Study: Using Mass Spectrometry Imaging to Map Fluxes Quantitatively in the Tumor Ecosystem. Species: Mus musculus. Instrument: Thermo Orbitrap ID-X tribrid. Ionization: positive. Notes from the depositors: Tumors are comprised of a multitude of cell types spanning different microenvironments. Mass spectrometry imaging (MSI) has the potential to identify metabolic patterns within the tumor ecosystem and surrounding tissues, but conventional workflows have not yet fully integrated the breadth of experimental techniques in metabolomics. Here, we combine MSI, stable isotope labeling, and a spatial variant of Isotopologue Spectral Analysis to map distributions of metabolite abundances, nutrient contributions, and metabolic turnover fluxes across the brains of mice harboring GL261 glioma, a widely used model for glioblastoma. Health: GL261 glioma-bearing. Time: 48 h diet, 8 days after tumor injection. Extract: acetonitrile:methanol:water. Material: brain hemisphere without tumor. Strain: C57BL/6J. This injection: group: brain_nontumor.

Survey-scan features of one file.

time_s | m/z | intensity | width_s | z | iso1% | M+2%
348 | 474.893 | 5.2e3 | 10 | - | - | -
348 | 330.073 | 5.0e3 | 11 | - | - | -
348 | 175.071 | 4.9e3 | 12 | - | - | -
348 | 391.961 | 4.7e3 | 11 | - | - | -
348 | 132.076 | 4.6e3 | 15 | - | - | -
348 | 552.871 | 4.1e3 | 15 | - | - | -
348 | 456.883 | 3.6e3 | 13 | - | - | -
348 | 354.908 | 3.3e3 | 8 | - | - | -
348 | 276.195 | 3.2e3 | 8 | - | - | -
348 | 310.087 | 2.3e3 | 10 | - | - | -
350 | 116.143 | 2.4e4 | 28 | - | - | -
350 | 112.051 | 2.0e4 | 15 | - | - | -
350 | 406.132 | 1.9e4 | 10 | - | - | -
350 | 263.069 | 1.8e4 | 8 | - | - | -
350 | 86.060 | 1.7e4 | 24 | - | - | -
350 | 170.057 | 1.3e4 | 8 | - | - | -
350 | 168.076 | 1.3e4 | 8 | - | - | -
350 | 105.074 | 9.6e3 | 26 | - | - | -
350 | 259.129 | 9.3e3 | 8 | - | - | -
350 | 384.150 | 6.8e3 | 11 | - | - | -
350 | 123.100 | 6.7e3 | 21 | - | - | -
350 | 189.123 | 6.1e3 | 15 | - | - | -
350 | 198.124 | 5.9e3 | 12 | - | - | -
350 | 256.092 | 4.1e3 | 8 | - | - | -
350 | 367.047 | 3.8e3 | 10 | - | - | -
350 | 218.102 | 3.4e3 | 13 | - | - | -
352 | 120.064 | 4.7e4 | 8 | - | - | -
352 | 126.066 | 2.5e4 | 13 | - | - | -
352 | 407.111 | 1.4e4 | 10 | - | - | -
352 | 158.154 | 1.3e4 | 17 | - | - | -
352 | 130.050 | 1.2e4 | 10 | - | - | -
352 | 171.076 | 1.2e4 | 10 | - | - | -
352 | 188.101 | 1.2e4 | 15 | - | - | -
352 | 274.187 | 8.7e3 | 10 | - | - | -
352 | 248.035 | 8.1e3 | 8 | - | - | -
352 | 279.048 | 4.8e3 | 13 | - | - | -
352 | 126.065 | 4.5e3 | 17 | - | - | -
352 | 403.232 | 3.5e3 | 17 | - | - | -
352 | 100.112 | 3.1e3 | 12 | - | - | -
352 | 390.107 | 2.9e3 | 10 | - | - | -
352 | 400.244 | 2.2e3 | 13 | - | - | -
354 | 136.062 | 6.6e4 | 13 | - | - | -
354 | 596.217 | 2.6e4 | 11 | 1 | 28 | -
354 | 290.080 | 2.4e4 | 11 | - | - | -
354 | 216.087 | 2.3e4 | 9 | - | - | -
354 | 206.048 | 1.4e4 | 8 | - | - | -
354 | 121.068 | 1.4e4 | 7 | - | - | -
354 | 385.118 | 1.1e4 | 10 | - | - | -
354 | 215.103 | 9.9e3 | 8 | - | - | -
354 | 179.048 | 4.0e3 | 17 | - | - | -
354 | 294.145 | 3.7e3 | 8 | - | - | -
355 | 246.181 | 5.8e3 | 8 | - | - | -
355 | 82.048 | 5.2e3 | 11 | - | - | -
357 | 773.077 | 3.5e4 | 12 | - | - | -
357 | 309.129 | 1.7e4 | 7 | - | - | -
357 | 204.086 | 1.6e4 | 11 | - | - | -
357 | 113.000 | 1.4e4 | 7 | - | - | -
357 | 95.060 | 1.4e4 | 11 | - | - | -
359 | 174.087 | 6.7e4 | 9 | - | - | -
359 | 127.021 | 6.6e4 | 7 | - | - | -
359 | 74.059 | 5.8e4 | 9 | - | - | -
359 | 495.110 | 5.4e4 | 9 | - | - | -
359 | 170.058 | 4.5e4 | 11 | - | - | -
359 | 245.080 | 4.4e4 | 11 | - | - | -
359 | 541.148 | 3.9e4 | 7 | - | - | -
359 | 370.052 | 3.5e4 | 14 | - | - | -
359 | 745.139 | 3.4e4 | 7 | - | - | -
359 | 620.124 | 3.2e4 | 9 | - | - | -
359 | 144.066 | 2.9e4 | 7 | - | - | -
359 | 251.030 | 2.4e4 | 7 | - | - | -
359 | 238.014 | 1.1e4 | 5 | - | - | -
361 | 191.103 | 6.9e4 | 9 | - | - | -
361 | 148.004 | 6.7e4 | 18 | - | - | -
361 | 251.070 | 3.8e4 | 9 | - | - | -
363 | 87.017 | 5.0e4 | 9 | - | - | -
363 | 136.059 | 3.2e4 | 7 | - | - | -
363 | 398.033 | 3.2e4 | 12 | - | - | -
363 | 126.016 | 2.7e4 | 12 | - | - | -
363 | 121.086 | 1.8e4 | 26 | - | - | -
364 | 876.110 | 5.4e4 | 7 | - | - | -
364 | 336.087 | 5.0e4 | 7 | - | - | -
364 | 307.083 | 4.9e4 | 10 | - | - | -
364 | 241.129 | 3.6e4 | 9 | - | - | -
364 | 361.087 | 3.1e4 | 10 | - | - | -
364 | 130.159 | 2.2e4 | 29 | - | - | -
368 | 88.112 | 3.2e4 | 22 | - | - | -
369 | 666.132 | 4.9e4 | 9 | - | - | -
369 | 280.092 | 4.0e4 | 9 | - | - | -
369 | 91.028 | 3.3e4 | 38 | - | - | -
371 | 230.096 | 6.7e4 | 14 | - | - | -
371 | 132.060 | 4.9e4 | 15 | - | - | -
373 | 131.623 | 3.8e4 | 17 | - | - | -
375 | 264.143 | 6.2e4 | 9 | - | - | -
375 | 132.532 | 4.6e4 | 14 | - | - | -
375 | 233.059 | 4.5e4 | 15 | - | - | -
375 | 570.230 | 4.5e4 | 7 | - | - | -
376 | 132.086 | 6.6e4 | 15 | - | - | -
376 | 132.094 | 5.8e4 | 14 | - | - | -
376 | 154.059 | 5.6e4 | 10 | - | - | -
376 | 132.030 | 4.7e4 | 15 | - | - | -
376 | 132.092 | 4.3e4 | 17 | - | - | -
376 | 131.624 | 4.0e4 | 14 | - | - | -
380 | 132.090 | 5.9e4 | 17 | - | - | -
381 | 149.062 | 6.3e4 | 12 | - | - | -
381 | 343.165 | 3.8e4 | 17 | - | - | -
381 | 149.057 | 3.5e4 | 7 | - | - | -
387 | 105.045 | 3.6e4 | 9 | - | - | -
387 | 86.059 | 2.7e4 | 10 | - | - | -
388 | 104.069 | 5.4e4 | 9 | - | - | -
388 | 171.113 | 4.6e4 | 15 | - | - | -
388 | 88.112 | 2.9e4 | 12 | - | - | -
388 | 152.032 | 2.8e4 | 9 | - | - | -
390 | 131.047 | 5.0e4 | 10 | - | - | -
390 | 130.043 | 2.9e4 | 7 | - | - | -
390 | 124.999 | 2.1e4 | 7 | - | - | -
390 | 130.038 | 1.8e4 | 7 | - | - | -
390 | 130.058 | 1.6e4 | 7 | - | - | -
390 | 147.088 | 1.4e4 | 7 | - | - | -
392 | 144.982 | 6.7e4 | 22 | - | - | -
392 | 116.034 | 5.5e4 | 7 | - | - | -
392 | 116.143 | 3.4e4 | 36 | - | - | -
392 | 212.091 | 2.6e4 | 21 | - | - | -
392 | 367.150 | 2.4e4 | 12 | - | - | -
392 | 158.154 | 2.0e4 | 15 | - | - | -
392 | 190.107 | 1.8e4 | 17 | - | - | -
394 | 176.053 | 5.8e4 | 9 | - | - | -
394 | 158.043 | 5.3e4 | 10 | - | - | -
394 | 330.142 | 2.9e4 | 9 | - | - | -
394 | 425.044 | 2.2e4 | 10 | - | - | -
395 | 133.061 | 4.3e4 | 10 | - | - | -
395 | 162.076 | 4.2e4 | 9 | - | - | -
395 | 86.096 | 3.9e4 | 8 | - | - | -
395 | 125.000 | 3.8e4 | 10 | - | - | -
395 | 250.140 | 3.6e4 | 9 | - | - | -
395 | 130.159 | 2.5e4 | 30 | - | - | -
395 | 104.065 | 1.7e4 | 10 | - | - | -
397 | 98.984 | 5.0e4 | 9 | - | - | -
397 | 427.106 | 4.6e4 | 10 | - | - | -
397 | 105.068 | 4.2e4 | 10 | - | - | -
397 | 381.103 | 2.3e4 | 12 | - | - | -
397 | 123.055 | 1.9e4 | 9 | - | - | -
397 | 389.121 | 1.9e4 | 9 | - | - | -
397 | 284.032 | 1.3e4 | 12 | - | - | -
397 | 100.076 | 1.3e4 | 21 | - | - | -
399 | 74.024 | 6.1e4 | 12 | - | - | -
399 | 198.037 | 3.1e4 | 9 | - | - | -
399 | 279.119 | 2.6e4 | 9 | - | - | -
399 | 340.028 | 2.4e4 | 9 | - | - | -
399 | 222.029 | 1.0e4 | 11 | - | - | -
400 | 105.045 | 3.1e4 | 14 | - | - | -
400 | 275.053 | 2.9e4 | 10 | - | - | -
400 | 262.046 | 1.6e4 | 14 | - | - | -
402 | 114.066 | 6.0e4 | 12 | - | - | -
402 | 88.112 | 4.1e4 | 9 | - | - | -
402 | 378.069 | 3.1e4 | 9 | - | - | -
402 | 90.091 | 1.6e4 | 16 | - | - | -
402 | 134.081 | 1.2e4 | 7 | - | - | -
402 | 330.073 | 1.2e4 | 16 | - | - | -
402 | 103.075 | 7.6e3 | 18 | - | - | -
402 | 162.112 | 7.5e3 | 19 | - | - | -
404 | 171.113 | 4.5e4 | 9 | - | - | -
404 | 195.003 | 4.5e4 | 11 | - | - | -
404 | 272.980 | 2.1e4 | 7 | - | - | -
404 | 103.131 | 1.6e4 | 19 | - | - | -
404 | 121.966 | 1.6e4 | 12 | - | - | -
404 | 356.087 | 1.6e4 | 5 | - | - | -
404 | 121.086 | 1.1e4 | 14 | - | - | -
404 | 114.091 | 9.7e3 | 16 | - | - | -
404 | 559.095 | 9.5e3 | 14 | - | - | -
406 | 384.115 | 4.7e4 | 11 | - | - | -
406 | 194.084 | 4.0e4 | 11 | - | - | -
406 | 216.059 | 3.0e4 | 7 | - | - | -
406 | 250.998 | 1.8e4 | 9 | - | - | -
406 | 138.091 | 1.8e4 | 26 | - | - | -
406 | 123.964 | 9.2e3 | 13 | - | - | -
406 | 74.096 | 8.5e3 | 20 | - | - | -
406 | 76.039 | 5.0e3 | 13 | - | - | -
407 | 118.060 | 6.9e4 | 5 | 1 | 17 | -
407 | 114.066 | 6.6e4 | 144 | - | - | -
409 | 399.129 | 5.4e4 | 9 | - | - | -
409 | 83.060 | 3.4e4 | 14 | - | - | -
409 | 125.000 | 3.4e4 | 9 | - | - | -
409 | 231.098 | 3.3e4 | 11 | - | - | -
409 | 86.096 | 3.2e4 | 9 | - | - | -
409 | 249.063 | 2.7e4 | 13 | - | - | -
409 | 104.037 | 2.4e4 | 19 | - | - | -
409 | 430.086 | 2.2e4 | 7 | - | - | -
409 | 395.161 | 1.6e4 | 18 | - | - | -
409 | 261.058 | 1.6e4 | 9 | - | - | -
409 | 158.154 | 1.5e4 | 9 | - | - | -
409 | 205.082 | 1.4e4 | 9 | - | - | -
409 | 761.589 | 1.3e4 | 13 | - | - | -
409 | 271.104 | 1.3e4 | 20 | - | - | -
409 | 427.151 | 1.2e4 | 7 | - | - | -
409 | 347.025 | 1.2e4 | 9 | - | - | -
409 | 151.086 | 1.2e4 | 9 | - | - | -
409 | 145.134 | 1.1e4 | 11 | - | - | -
409 | 132.102 | 1.0e4 | 16 | - | - | -
409 | 302.064 | 8.8e3 | 7 | - | - | -
409 | 116.070 | 8.1e3 | 11 | - | - | -
